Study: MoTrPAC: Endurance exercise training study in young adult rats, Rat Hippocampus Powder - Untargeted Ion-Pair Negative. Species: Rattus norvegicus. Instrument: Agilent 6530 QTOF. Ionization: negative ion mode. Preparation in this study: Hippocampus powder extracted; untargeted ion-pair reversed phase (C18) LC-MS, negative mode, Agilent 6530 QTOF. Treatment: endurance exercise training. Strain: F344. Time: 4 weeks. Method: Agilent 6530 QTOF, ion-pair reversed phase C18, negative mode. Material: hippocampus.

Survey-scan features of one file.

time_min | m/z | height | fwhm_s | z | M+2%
9.53 | 543.087 | 1.7e3 | 10 | 1 | -
9.53 | 937.148 | 1.6e3 | 6 | - | -
9.53 | 998.100 | 1.5e3 | 5 | 1 | -
9.53 | 88.041 | 1.3e3 | 16 | - | -
9.53 | 907.071 | 1.2e3 | 7 | - | -
9.53 | 1044.094 | 1.2e3 | 9 | 1 | -
9.53 | 978.128 | 1.2e3 | 9 | - | -
9.53 | 564.088 | 1.1e3 | 6 | - | -
9.53 | 799.066 | 1.1e3 | 8 | - | -
9.53 | 1020.092 | 1.1e3 | 5 | - | -
9.53 | 505.062 | 1.1e3 | 7 | - | -
9.53 | 409.019 | 1.1e3 | 7 | - | -
9.53 | 935.139 | 1.0e3 | 5 | 1 | -
9.53 | 1197.137 | 1.0e3 | 8 | - | -
9.55 | 1177.155 | 1.6e3 | 6 | 1 | -
9.55 | 435.121 | 1.5e3 | 7 | - | -
9.55 | 708.104 | 1.4e3 | 8 | 1 | -
9.55 | 481.052 | 1.1e3 | 5 | - | -
9.55 | 491.029 | 1.0e3 | 5 | - | -
9.57 | 415.034 | 3.1e3 | 9 | 1 | -
9.57 | 436.122 | 1.2e3 | 7 | - | -
9.57 | 450.032 | 1.1e3 | 5 | - | -
9.57 | 273.966 | 1.1e3 | 8 | - | -
9.58 | 456.048 | 4.0e3 | 6 | - | -
9.58 | 653.080 | 2.5e3 | 5 | - | -
9.58 | 478.031 | 1.5e3 | 5 | - | -
9.58 | 675.062 | 1.4e3 | 5 | - | -
9.58 | 397.088 | 1.3e3 | 5 | - | -
9.58 | 673.051 | 1.1e3 | 7 | - | -
9.58 | 200.056 | 1.1e3 | 6 | - | -
9.58 | 610.057 | 1.1e3 | 10 | - | -
9.60 | 974.103 | 2.5e3 | 4 | 1 | -
9.60 | 415.094 | 1.7e3 | 4 | - | -
9.60 | 1193.117 | 1.5e3 | 6 | - | -
9.60 | 982.020 | 1.0e3 | 12 | - | -
9.62 | 665.023 | 2.9e3 | 9 | - | -
9.62 | 392.114 | 2.7e3 | 6 | - | -
9.62 | 1147.145 | 2.5e3 | 6 | 1 | -
9.62 | 1169.125 | 2.0e3 | 7 | 1 | -
9.62 | 996.085 | 1.9e3 | 4 | - | -
9.62 | 1191.102 | 1.5e3 | 6 | 1 | -
9.62 | 905.130 | 1.2e3 | 11 | - | -
9.62 | 659.111 | 1.2e3 | 7 | - | -
9.62 | 927.110 | 1.0e3 | 8 | - | -
9.62 | 497.102 | 9.8e2 | 7 | - | -
9.63 | 856.073 | 3.3e3 | 5 | 1 | -
9.63 | 1183.076 | 2.8e3 | 7 | 1 | -
9.63 | 662.048 | 2.0e3 | 7 | - | -
9.63 | 1106.071 | 1.9e3 | 5 | - | -
9.63 | 961.086 | 1.8e3 | 6 | - | -
9.63 | 906.122 | 1.6e3 | 6 | - | -
9.63 | 963.153 | 1.3e3 | 6 | 1 | -
9.63 | 1155.090 | 1.2e3 | 6 | 1 | -
9.63 | 404.150 | 1.2e3 | 8 | - | -
9.63 | 928.108 | 1.1e3 | 10 | - | -
9.63 | 1192.196 | 1.1e3 | 5 | - | -
9.63 | 576.073 | 1.1e3 | 6 | - | -
9.63 | 862.055 | 1.0e3 | 5 | - | -
9.63 | 750.001 | 1.0e3 | 6 | - | -
9.65 | 834.090 | 4.6e3 | 5 | 1 | 16
9.65 | 788.068 | 4.3e3 | 5 | 1 | 21
9.65 | 1084.090 | 3.2e3 | 5 | 1 | -
9.65 | 810.051 | 2.2e3 | 5 | 1 | -
9.65 | 682.128 | 2.2e3 | 14 | - | -
9.65 | 878.051 | 1.9e3 | 5 | - | -
9.65 | 832.034 | 1.1e3 | 5 | - | -
9.67 | 687.050 | 4.5e3 | 7 | - | -
9.67 | 207.015 | 3.1e3 | 8 | - | -
9.67 | 939.107 | 1.7e3 | 6 | - | -
9.67 | 740.022 | 1.6e3 | 6 | - | -
9.67 | 917.128 | 1.6e3 | 5 | - | -
9.67 | 672.020 | 1.5e3 | 6 | - | -
9.67 | 591.093 | 1.5e3 | 10 | - | -
9.67 | 1040.043 | 1.1e3 | 18 | 1 | -
9.68 | 464.000 | 3.3e3 | 7 | - | -
9.68 | 1108.092 | 3.2e3 | 5 | 1 | -
9.68 | 718.042 | 3.2e3 | 6 | 1 | -
9.68 | 135.030 | 2.2e3 | 7 | - | -
9.68 | 801.078 | 2.1e3 | 7 | - | -
9.68 | 968.044 | 1.9e3 | 5 | - | -
9.68 | 639.047 | 1.9e3 | 6 | - | -
9.68 | 1130.075 | 1.8e3 | 7 | 1 | -
9.68 | 138.971 | 1.7e3 | 7 | - | -
9.68 | 1067.035 | 1.6e3 | 7 | - | -
9.68 | 990.026 | 1.4e3 | 5 | - | -
9.68 | 950.988 | 1.4e3 | 6 | - | -
9.68 | 694.003 | 1.3e3 | 6 | - | -
9.68 | 601.997 | 1.1e3 | 5 | - | -
9.70 | 962.070 | 3.1e3 | 6 | 1 | -
9.70 | 1152.056 | 1.7e3 | 7 | - | -
9.70 | 325.071 | 1.2e3 | 6 | - | -
9.70 | 1006.026 | 1.1e3 | 5 | - | -
9.70 | 823.061 | 1.1e3 | 5 | - | -
9.70 | 847.110 | 9.7e2 | 8 | - | -
9.72 | 929.005 | 4.0e3 | 6 | 1 | -
9.72 | 868.002 | 3.8e3 | 6 | - | -
9.72 | 678.096 | 3.8e3 | 7 | 1 | -
9.72 | 504.078 | 3.1e3 | 6 | - | -
9.72 | 526.995 | 2.6e3 | 6 | - | -
9.72 | 889.984 | 2.0e3 | 7 | - | -
9.72 | 548.977 | 1.9e3 | 7 | - | -
9.72 | 806.995 | 1.1e3 | 4 | - | -
9.72 | 424.978 | 1.0e3 | 7 | - | -
9.73 | 184.986 | 2.3e3 | 6 | - | -
9.73 | 628.010 | 2.1e3 | 5 | - | -
9.73 | 146.966 | 1.6e3 | 8 | - | -
9.73 | 649.991 | 1.5e3 | 4 | - | -
9.73 | 766.038 | 1.3e3 | 4 | - | -
9.73 | 1114.997 | 1.0e3 | 4 | - | -
9.73 | 588.988 | 9.7e2 | 4 | - | -
9.75 | 61.989 | 4.7e3 | 9 | - | -
9.75 | 160.044 | 1.1e3 | 6 | - | -
9.75 | 1026.972 | 1.0e3 | 4 | - | -
9.77 | 1185.092 | 4.6e3 | 6 | 1 | 12
9.77 | 827.046 | 2.2e3 | 7 | 1 | -
9.77 | 561.969 | 2.1e3 | 5 | - | -
9.77 | 539.985 | 2.0e3 | 6 | 1 | -
9.77 | 369.276 | 1.3e3 | 12 | - | -
9.77 | 284.910 | 9.6e2 | 5 | - | -
9.78 | 764.053 | 4.6e3 | 7 | - | -
9.78 | 928.061 | 1.5e3 | 5 | - | -
9.78 | 708.143 | 1.2e3 | 6 | - | -
9.78 | 529.123 | 1.1e3 | 5 | - | -
9.78 | 984.999 | 1.0e3 | 8 | - | -
9.80 | 96.961 | 4.4e3 | 9 | - | -
9.80 | 605.107 | 3.8e3 | 6 | - | -
9.80 | 306.077 | 3.2e3 | 6 | - | -
9.80 | 959.985 | 2.9e3 | 4 | - | -
9.80 | 938.002 | 2.1e3 | 4 | - | -
9.80 | 659.932 | 1.1e3 | 4 | - | -
9.82 | 882.037 | 2.7e3 | 5 | - | -
9.82 | 1129.123 | 2.4e3 | 4 | - | -
9.83 | 194.928 | 4.7e3 | 7 | - | -
9.83 | 1107.141 | 4.3e3 | 5 | 1 | -
9.83 | 806.048 | 3.7e3 | 5 | - | -
9.83 | 1146.045 | 3.3e3 | 4 | - | -
9.83 | 1104.048 | 2.7e3 | 5 | 1 | -
9.83 | 59.015 | 1.9e3 | 14 | - | -
9.83 | 771.078 | 1.8e3 | 4 | - | -
9.83 | 1068.119 | 1.5e3 | 4 | - | -
9.83 | 768.101 | 1.5e3 | 3 | - | -
9.83 | 1180.030 | 1.3e3 | 6 | - | -
9.83 | 548.095 | 1.0e3 | 5 | - | -
9.85 | 1048.078 | 3.8e3 | 5 | - | -
9.85 | 696.144 | 3.3e3 | 9 | 1 | -
9.85 | 798.934 | 3.0e3 | 4 | - | -
9.85 | 1042.057 | 2.2e3 | 7 | - | -
9.85 | 641.205 | 2.0e3 | 7 | - | -
9.85 | 1102.081 | 1.7e3 | 4 | - | -
9.85 | 847.135 | 1.4e3 | 4 | - | -
9.85 | 1045.138 | 1.3e3 | 5 | - | -
9.87 | 782.015 | 4.5e3 | 7 | 1 | -
9.87 | 885.968 | 2.7e3 | 7 | - | -
9.87 | 1169.091 | 1.8e3 | 8 | 1 | -
9.87 | 436.957 | 1.7e3 | 8 | - | -
9.87 | 1084.926 | 1.3e3 | 7 | - | -
9.87 | 1122.012 | 1.2e3 | 8 | - | -
9.87 | 907.956 | 1.2e3 | 7 | - | -
9.87 | 1002.100 | 1.1e3 | 4 | - | -
9.87 | 1135.107 | 1.0e3 | 11 | - | -
9.88 | 523.990 | 4.0e3 | 7 | - | -
9.88 | 722.950 | 3.4e3 | 8 | - | -
9.88 | 720.012 | 3.1e3 | 8 | - | -
9.88 | 1046.984 | 1.4e3 | 7 | - | -
9.88 | 716.939 | 1.3e3 | 8 | - | -
9.90 | 912.073 | 2.5e3 | 8 | 1 | -
9.90 | 685.006 | 1.9e3 | 7 | - | -
9.90 | 1056.932 | 1.5e3 | 6 | - | -
9.90 | 742.993 | 1.4e3 | 8 | - | -
9.90 | 360.971 | 1.3e3 | 6 | - | -
9.90 | 1147.045 | 1.3e3 | 9 | - | -
9.90 | 1112.033 | 1.0e3 | 7 | - | -
9.90 | 612.148 | 1.0e3 | 37 | - | -
9.90 | 545.974 | 9.8e2 | 13 | - | -
9.92 | 686.052 | 2.7e3 | 6 | - | -
9.92 | 1081.990 | 1.6e3 | 4 | - | -
9.93 | 999.110 | 3.4e3 | 8 | 1 | -
9.93 | 772.039 | 3.2e3 | 6 | - | -
9.93 | 868.071 | 2.6e3 | 7 | - | -
9.93 | 807.047 | 2.4e3 | 9 | - | -
9.93 | 1070.976 | 2.3e3 | 6 | - | -
9.93 | 869.050 | 2.2e3 | 10 | 1 | -
9.93 | 1136.026 | 2.2e3 | 6 | - | -
9.93 | 803.972 | 2.0e3 | 6 | - | -
9.93 | 1143.971 | 2.0e3 | 7 | - | -
9.93 | 681.072 | 1.9e3 | 8 | - | -
9.93 | 739.007 | 1.6e3 | 6 | - | -
9.93 | 905.960 | 1.3e3 | 7 | - | -
9.93 | 773.085 | 1.2e3 | 13 | - | -
9.93 | 826.038 | 9.7e2 | 5 | - | -
9.95 | 809.983 | 4.5e3 | 9 | 1 | -
9.95 | 1158.008 | 3.3e3 | 7 | 1 | -
9.95 | 369.000 | 2.4e3 | 7 | - | -
9.95 | 1022.953 | 2.4e3 | 4 | - | -
9.95 | 532.982 | 1.8e3 | 17 | - | -
9.95 | 1171.962 | 1.8e3 | 8 | 1 | -
9.95 | 441.041 | 1.4e3 | 9 | - | -
9.95 | 612.010 | 1.4e3 | 10 | - | -
9.95 | 1179.988 | 1.2e3 | 7 | - | -
9.95 | 1021.081 | 1.1e3 | 6 | - | -
